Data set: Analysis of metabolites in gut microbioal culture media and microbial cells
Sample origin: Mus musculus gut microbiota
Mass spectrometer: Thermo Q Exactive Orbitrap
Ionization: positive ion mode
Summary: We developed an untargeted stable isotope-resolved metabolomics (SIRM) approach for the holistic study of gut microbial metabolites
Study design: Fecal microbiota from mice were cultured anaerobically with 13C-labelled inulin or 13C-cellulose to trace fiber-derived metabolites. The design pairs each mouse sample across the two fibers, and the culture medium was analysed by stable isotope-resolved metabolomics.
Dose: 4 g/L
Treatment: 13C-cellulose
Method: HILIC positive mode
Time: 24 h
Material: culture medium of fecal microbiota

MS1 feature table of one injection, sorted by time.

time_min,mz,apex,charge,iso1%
20.06,139.1229,1.3e6,-,-
20.06,88.0762,5.4e5,-,-
20.08,70.0659,4.3e5,-,-
20.15,138.0912,2.2e6,-,-
20.15,118.1228,6.8e5,-,-
20.17,89.1078,4.9e6,-,-
20.22,135.1015,8.8e5,-,-
20.27,88.0762,4.7e5,-,-
20.35,100.0760,3.2e6,-,-
20.41,113.1076,1.2e6,-,-
20.48,102.1281,2.1e6,-,-
20.48,139.1229,1.2e6,-,-
20.48,130.0499,7.6e5,-,-
20.55,130.0499,7.6e5,-,-
20.56,100.0761,3.4e6,-,-
20.56,135.1015,9.1e5,-,-
20.56,86.0970,8.1e5,-,-
20.61,76.0948,6.1e5,-,-
20.67,139.1228,1.2e6,-,-
20.67,130.0499,7.2e5,-,-
20.70,89.1078,4.0e6,-,-
20.70,88.0762,4.6e5,-,-
20.78,88.0762,4.7e5,-,-
20.95,102.1281,2.2e6,-,-
